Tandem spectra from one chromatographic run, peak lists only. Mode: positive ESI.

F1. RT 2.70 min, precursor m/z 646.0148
strong (>30%): 644.0073
medium (5-30%): 646.0178 492.3431 449.7895 396.1245 354.8675 501.9368 405.2393 171.1069 556.4504 283.1024 528.2499 528.8859 352.9655 534.9171 643.2794 186.9256 506.7549 287.1181 433.0356 632.2024 404.9148 429.1514 438.1779 141.9628 311.1637 445.7383 532.2001

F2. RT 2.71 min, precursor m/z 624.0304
strong (>30%): 622.0280
medium (5-30%): 540.0038
weak (<5%): 477.9888 558.0147 475.9913 624.0314 393.9694 541.0068 455.9863 413.9753 331.9524 415.9716 351.9576 457.9804

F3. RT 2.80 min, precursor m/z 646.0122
strong (>30%): 644.0105
medium (5-30%): 602.0482 338.1093 267.0555 280.1866 447.4375 286.9901 348.9302 454.0543 423.9072 447.8923 455.9902 580.5311 306.1011 515.0953 639.6856 177.0993 448.6802 622.0367 504.7410 505.4700 501.2906 569.0223 251.0980 316.1512 539.8860 296.0284 400.3624

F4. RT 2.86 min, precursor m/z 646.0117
strong (>30%): 644.0101
medium (5-30%): 110.0716 622.0107 388.8895 643.6229 481.1993 448.7056 578.7296 500.5744 174.0614 133.0581 389.7259 578.1791 201.1169 359.8601 509.8016 513.6870 595.2195 477.4304 274.1860 343.1341 483.9230 485.9521 591.1382 152.0504 159.0045 203.1601 512.1365

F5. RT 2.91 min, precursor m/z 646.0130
strong (>30%): 644.0070
medium (5-30%): 480.0647 557.6999 547.6128 409.6623 586.5934 480.4660 267.0977 419.0120 173.0911 437.8281 197.1115 522.1609 270.0952 643.8550 166.0552 622.0192 575.3207 542.7057 521.1201 529.1926 541.1815 548.2231 566.2156 215.0035 472.5203 141.1057 455.8328

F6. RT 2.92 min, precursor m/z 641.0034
strong (>30%): 602.0234
medium (5-30%): 603.0278 411.5011 540.0117 582.0033 622.0286 309.9397 376.9918 395.3763 501.9813 394.9490 406.6628 542.0198 597.9527 641.0033 203.0718 517.2021 183.1461 388.4617 567.3384 290.1510 413.2430 563.0093 478.7226 414.3118 484.5534 536.5846 278.9819

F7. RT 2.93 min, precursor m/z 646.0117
strong (>30%): 644.0081
medium (5-30%): 602.1242 307.3593 215.1027 540.0061 584.2003 530.7136 348.9001 575.4543 190.9964 344.1670 437.0996 234.8720 344.8651 394.8620 159.0672 623.5054 521.7563 604.2700 341.2270 488.8210 592.9394 393.1277 393.1593 453.8167 626.3064 380.9902 603.0964

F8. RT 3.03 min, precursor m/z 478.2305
strong (>30%): 173.1263 260.1053 213.0848 201.1216
medium (5-30%): 150.0567 261.0935 174.1324 278.1161 299.8586 243.0758 439.9879 242.1546 392.8674 167.0808 426.8498 221.0955 462.4081 297.8975 472.2434 104.0568 110.0757 283.0990 108.9573 261.1367 294.9985 335.8916 348.1512 136.0754

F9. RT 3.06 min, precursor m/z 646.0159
strong (>30%): 644.0095
medium (5-30%): 622.0237 602.0348 236.7332 545.4958 493.0279 255.1287 295.1182 369.8501 517.7454 526.8831 331.1521 449.0259 568.6761 402.1922 473.5072 488.5659 288.1138 356.8611 147.0391 188.1057 136.0592 193.0151 442.4794 463.2134 601.9875 402.4437 415.0981

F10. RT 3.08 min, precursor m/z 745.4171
strong (>30%): 745.4172
medium (5-30%): 382.2028 253.1643 399.2454 147.0707 225.1226 602.0147 456.2773 314.1903 728.4097 486.2758 555.3197
weak (<5%): 115.0852 482.2887 714.2225 658.8336 159.0773 243.1268 391.0157 449.3466 599.0274 702.3898 230.1149 372.1541 384.2160 729.3944 622.0257 647.8103

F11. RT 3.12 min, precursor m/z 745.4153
strong (>30%): 745.4098 705.9904
medium (5-30%): 602.0364 581.8262 411.7435 682.7339 617.3420 530.9521 271.1035 399.9841 415.7999 385.0449 399.2236 513.3080 226.9458 229.1367 465.8858 674.2632 129.0505 230.1108 510.2469 458.7396 395.3486 435.2501 464.2206 643.9864 221.9457 350.8860

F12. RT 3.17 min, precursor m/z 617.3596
strong (>30%): 617.3593 540.0065
medium (5-30%): 477.9995 558.0192 455.9904 555.3640 129.1048 399.2321 254.1720 371.2296 415.9709 470.3060 333.9416 201.0859 351.9580 349.9755 395.9742 408.7123 253.1621 413.9805 498.3018 291.9324 475.9904 499.2979 290.9449 347.9583 370.9457 112.0853

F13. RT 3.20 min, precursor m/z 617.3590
strong (>30%): 540.0020 617.3531 475.9843 477.9887 558.0157
medium (5-30%): 555.3619 457.9797 358.2084 336.9430 225.1177 330.0175 331.9550 493.9933 399.2309 359.2526 131.1161 112.0853 120.0763 291.9370 393.9601 446.8315 508.3961 512.4113 582.6430 470.2977 599.2714 121.0856 415.9698

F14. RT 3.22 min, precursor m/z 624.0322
strong (>30%): 622.0283
medium (5-30%): 540.0046
weak (<5%): 477.9894 558.0148 393.9713 455.9858 475.9924 624.0306 541.0054 415.9717 413.9782 331.9552 351.9580 457.9856 289.9427

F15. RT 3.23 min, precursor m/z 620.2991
strong (>30%): 540.0044 477.9887 558.0153
medium (5-30%): 475.9921 455.9852 393.9692 413.9747 331.9521 415.9704 289.9402 351.9587 457.9803 290.9274 541.0020 353.9559 373.9644
weak (<5%): 478.9783 311.9473 391.9776 559.0183 329.9547 125.9903 287.9451 269.9352 291.9379 354.9342 333.9489 395.9668

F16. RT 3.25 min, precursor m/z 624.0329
strong (>30%): 622.0278
medium (5-30%): 540.0042
weak (<5%): 477.9879 558.0139 393.9707 475.9911 624.0331 455.9859 415.9714 413.9773 331.9520 541.0087 351.9588

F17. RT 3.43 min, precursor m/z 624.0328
strong (>30%): 622.0284
medium (5-30%): 540.0049 477.9881
weak (<5%): 558.0135 475.9929 455.9853 393.9696 415.9697 331.9534 624.0325 413.9768 541.0073 289.9428 351.9587

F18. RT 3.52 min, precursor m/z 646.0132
strong (>30%): 644.0081
medium (5-30%): 230.1169 518.9599 525.6368 514.0118 611.5226 259.2108 388.6541 516.2658 533.8269 310.6609 452.2495 131.0842 628.6597 481.7801 349.1919 173.1226 384.9083 218.9671 447.2128 600.3433 186.1265 644.0853 196.0937 342.2204 493.1385 190.0844 211.0675

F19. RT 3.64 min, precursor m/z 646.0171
strong (>30%): 644.0113 129.0986
medium (5-30%): 153.0977 502.1870 423.2077 463.7237 151.0778 398.1653 143.1177 477.3481 570.6955 206.0866 247.1372 404.8431 588.4851 394.2378 489.5963 213.0965 489.5523 524.7114 240.1329 622.0012 102.0587 136.0779 231.0933 469.2174 536.8710 599.9000

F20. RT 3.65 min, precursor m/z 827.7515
strong (>30%): 129.1016
medium (5-30%): 226.1167 244.1296 240.1346 213.0865 209.0904 183.1476 258.1047 313.1843 102.0540 217.0797 442.2284 187.0686 216.1334 240.0966 656.3591 543.2736 544.2049 585.2448 211.1424 185.0904 258.1395 773.8828 827.7611 325.1838 355.1606 386.2005 222.1244

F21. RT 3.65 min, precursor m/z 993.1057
strong (>30%): 129.1012 226.1211 244.1263
medium (5-30%): 130.1031 984.5416 373.1674 748.3411 830.9144 622.0184 983.7868 936.9940 986.4941 936.4612 826.4149 227.0600 240.1371 198.1263 313.1870 442.2456 656.3705 848.4813 187.0729 745.1389 183.1502 427.2328 217.0838 969.8848 989.9263

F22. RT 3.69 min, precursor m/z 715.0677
strong (>30%): 129.1019 226.1163 102.0526
medium (5-30%): 213.0928 244.1260 413.1342 130.1026 344.1208 585.2471 240.1390 391.2037 545.2780 185.0917 666.3905 209.0921 235.1129 561.2499 673.3426 487.2520 496.2817 201.0857 243.1425 384.1944 561.2912 367.6988 482.2349 215.1529 276.1690

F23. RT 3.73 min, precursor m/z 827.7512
strong (>30%): 129.1015 226.1180 240.1318
medium (5-30%): 244.1286 213.0862 313.1878 183.1478 344.1281 187.0690 217.0817 201.0869 216.1327 325.1797 355.1615 308.1629 525.2715 585.2549 185.0916 442.2247 619.3162 184.1064 544.2077 187.1427 415.1682 209.0907 327.1703 619.2836 215.1398

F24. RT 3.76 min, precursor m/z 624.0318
strong (>30%): 622.0281
medium (5-30%): 540.0042
weak (<5%): 477.9870 393.9704 558.0151 455.9846 475.9924 415.9719 624.0327 541.0093 413.9757 129.1023 331.9546 457.9807

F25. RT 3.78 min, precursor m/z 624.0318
strong (>30%): 622.0285
medium (5-30%): 540.0042
weak (<5%): 477.9892 558.0181 455.9868 393.9702 475.9934 415.9702 624.0354 413.9767 331.9539 351.9573 541.0090

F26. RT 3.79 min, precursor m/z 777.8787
strong (>30%): 316.1138 227.0663 245.0756 246.0808 388.1573 171.1076 288.1174 387.1464 143.1171 187.0642
medium (5-30%): 591.2173 240.1353 622.0320 201.0831 357.1859 302.1329 258.1094 690.2847 195.1140 159.0725 298.1006 244.0853 199.1181 589.2915 529.9716 585.5195 543.1793 709.5659

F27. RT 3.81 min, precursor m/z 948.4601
strong (>30%): 316.1129 387.1507 227.0674
medium (5-30%): 317.1143 288.1159 245.0741 301.1500 258.1078 388.1507 187.0711 133.0629 369.1326 298.1053 217.0803 159.0736 601.2468 948.4604 700.3228 187.1019 355.1727 357.1701 944.4413 486.2195 243.1348 944.3905 929.4692 302.1013 389.1566

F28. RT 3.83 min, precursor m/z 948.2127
strong (>30%): 316.1122 387.1503 227.0650 288.1208
medium (5-30%): 245.0759 129.1034 317.1150 286.1009 187.0715 289.1198 298.1043 189.0899 369.1340 301.1483 169.0962 776.3970 486.2268 304.1160 102.0549 159.0766 217.0881 130.0522 341.1384 230.1169 133.0605 268.0940 654.3063 203.0638

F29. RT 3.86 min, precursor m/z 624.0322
strong (>30%): 622.0280
medium (5-30%): 540.0044 477.9881
weak (<5%): 393.9689 558.0155 475.9928 455.9856 415.9713 541.0070 413.9737 624.0341 331.9526 289.9418 351.9587 478.9906

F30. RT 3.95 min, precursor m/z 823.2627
strong (>30%): 129.1006 226.1161 213.0870 757.3337
medium (5-30%): 244.1319 569.2474 258.1104 491.2179 426.2027 592.3107 185.1233 195.1112 592.2757 227.1116 258.1416 779.3624 821.6808 241.0724 455.2115 647.3495 807.9444 620.3003 800.4212 430.2778 341.1793 599.6608 773.5617 821.1161

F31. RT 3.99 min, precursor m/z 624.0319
strong (>30%): 622.0284
medium (5-30%): 540.0034 477.9885
weak (<5%): 558.0164 475.9940 393.9684 624.0313 455.9859 415.9714 413.9736 541.0039 331.9532 289.9427 353.9553

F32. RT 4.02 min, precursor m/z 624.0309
strong (>30%): 622.0283
medium (5-30%): 540.0057
weak (<5%): 558.0146 477.9885 393.9689 475.9927 455.9859 624.0298 415.9711 413.9755 541.0095 331.9531 351.9590

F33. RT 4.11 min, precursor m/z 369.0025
strong (>30%): 100.9679 247.9336 120.9747 229.9200 311.9455 271.9421 353.9599 341.2399 155.9825 348.1367 284.1383 140.9238 321.7602 297.9955 328.0090 355.9516 279.9803 288.9850

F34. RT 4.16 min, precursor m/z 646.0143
strong (>30%): 644.0087
medium (5-30%): 286.1411 622.0349 292.1411 120.0933 365.9262 312.1336 559.2852 243.1361 212.1126 382.7094 519.3091 581.7835 358.1671 400.6652 474.0922 252.1075 448.0314 227.0979 348.9577 634.5919 278.1582 469.5057 557.9023 241.1602 387.1372 397.1434 553.6093

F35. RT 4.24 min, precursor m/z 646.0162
strong (>30%): 644.0037
medium (5-30%): 173.1201 129.1017 540.7700 562.7407 385.1841 474.4088 479.9474 602.0186 238.1717 498.2877 155.1633 441.0409 572.6464 532.6047 474.7687 535.3181 219.1285 484.4532 517.2388 379.8648 478.2964 139.0800 227.1751 607.3322 508.5580 536.9863 185.0963

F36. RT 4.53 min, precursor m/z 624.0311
strong (>30%): 622.0284
medium (5-30%): 540.0051 558.0147
weak (<5%): 477.9898 393.9695 624.0325 475.9937 413.9754 455.9874 415.9721 457.9839 351.9601 541.0069 331.9535 311.9485

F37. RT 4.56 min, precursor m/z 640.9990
strong (>30%): 602.0278 561.9948 622.0159 129.0998 244.1675 603.0235
medium (5-30%): 520.5526 623.9595 235.1178 169.1414 550.2196 110.0693 590.5337 128.0914 460.1177 130.0677 157.1055 251.0824 322.9106 499.2165 215.1379 311.1920 154.0533 173.0729 311.0794 199.1012 445.2386 543.8148

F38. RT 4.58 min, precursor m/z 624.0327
strong (>30%): 622.0278
medium (5-30%): 540.0050 477.9897
weak (<5%): 558.0144 393.9711 455.9868 475.9923 624.0321 541.0056 331.9557 415.9713 413.9736 125.9916 289.9409 353.9534 351.9586

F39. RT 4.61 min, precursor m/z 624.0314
strong (>30%): 622.0282
medium (5-30%): 540.0052
weak (<5%): 477.9886 393.9684 558.0157 475.9934 624.0321 455.9883 413.9752 415.9714 541.0073 331.9527 457.9789 289.9443 478.9874 559.0176 287.9440

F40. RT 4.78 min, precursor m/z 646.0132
strong (>30%): 644.0120
medium (5-30%): 129.1005 226.1563 622.0275 300.1759 388.1638 343.1554 600.3141 227.1138 262.1155 349.1585 567.8604 187.0727 226.1221 475.9357 545.8206 554.8322 136.0809 258.9289 342.1432 418.2467 170.1165 210.9259 222.1000 494.0848 528.7763 604.2361 344.1450

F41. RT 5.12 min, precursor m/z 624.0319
strong (>30%): 622.0291
medium (5-30%): 540.0058 477.9891
weak (<5%): 558.0162 475.9908 393.9712 455.9863 624.0334 541.0077 413.9753 331.9527 289.9438 351.9615 415.9711

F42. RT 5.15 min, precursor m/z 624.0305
strong (>30%): 622.0283
medium (5-30%): 540.0048 477.9886
weak (<5%): 558.0149 624.0308 455.9871 475.9919 393.9706 413.9740 331.9529 415.9714 541.0117 289.9430 457.9864 351.9584 373.9647 125.9901 353.9563

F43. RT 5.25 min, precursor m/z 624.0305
strong (>30%): 622.0285
medium (5-30%): 540.0056
weak (<5%): 477.9885 558.0178 393.9680 455.9867 413.9782 624.0323 475.9927 351.9608 331.9518 541.0085 415.9711 457.9806

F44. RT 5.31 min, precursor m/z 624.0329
strong (>30%): 622.0285
medium (5-30%): 540.0059 477.9891
weak (<5%): 558.0145 475.9922 393.9703 455.9856 331.9518 624.0332 413.9781 415.9713 541.0082 351.9591 373.9649 290.9258 457.9850

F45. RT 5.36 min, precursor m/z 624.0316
strong (>30%): 622.0284
medium (5-30%): 540.0051
weak (<5%): 477.9900 558.0144 393.9702 624.0305 475.9923 455.9875 413.9767 541.0106 331.9510 415.9701 351.9599 289.9409 457.9844

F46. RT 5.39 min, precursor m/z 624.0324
strong (>30%): 622.0284
medium (5-30%): 540.0040 477.9897
weak (<5%): 558.0155 624.0357 475.9908 455.9845 393.9696 415.9722 541.0114 331.9528 413.9749 289.9444 457.9792 290.9260

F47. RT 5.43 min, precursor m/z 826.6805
strong (>30%): 129.1016 120.0781
medium (5-30%): 110.0724 136.0739 229.1209 233.1692 372.1755 201.0857 535.2235 620.3197 702.3698 466.2172 260.1025 129.0676 240.0992 226.1240 258.1058 103.0564 393.2696 354.1617 374.1406 709.3761 388.1622 173.1248 601.3292 257.1477 104.0509 823.4260

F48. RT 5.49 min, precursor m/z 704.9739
strong (>30%): 129.1027 136.0765 187.1461 304.1140 260.1044 186.1227 604.3765 229.1155 242.1510 644.0066 110.0726 385.7669 215.1339 240.1316 120.0797 226.1210 604.8879
medium (5-30%): 388.1523 209.0916 251.1472 258.1432 296.1219 245.0766 501.3009 668.8870 453.8020 385.2394 200.1360

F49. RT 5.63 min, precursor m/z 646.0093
strong (>30%): 644.0081
medium (5-30%): 245.0813 526.5320 629.7036 408.4070 439.8089 136.0774 570.3010 414.6972 568.6293 521.0753 646.0118 526.7147 474.2876 483.7264 146.1097 203.1203 266.0971 340.1915 141.1011 288.1513 355.9410 483.2728 580.1769 623.3273 634.6872 201.0973 120.0817

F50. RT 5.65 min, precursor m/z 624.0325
strong (>30%): 622.0282
medium (5-30%): 540.0051
weak (<5%): 477.9892 558.0140 455.9862 475.9915 624.0333 393.9707 541.0069 413.9786 415.9723 289.9425 331.9541 351.9597

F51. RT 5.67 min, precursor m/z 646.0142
strong (>30%): 644.0084
medium (5-30%): 604.0212 602.0132 201.1170 522.7438 599.9487 646.0062 413.8627 461.3909 197.1273 541.6451 120.0791 459.2117 472.5337 155.0840 180.0783 300.2830 514.2693 578.9837 595.3267 622.0361 143.0820 434.8120 531.5948 585.2837 316.9836 376.1580 358.1258

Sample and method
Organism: Mus musculus
Instrument: maXis
Preparation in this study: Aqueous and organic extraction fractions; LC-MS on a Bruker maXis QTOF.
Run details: extract: aqueous
Project: Mouse dataset
Tags: Mouse
Accession: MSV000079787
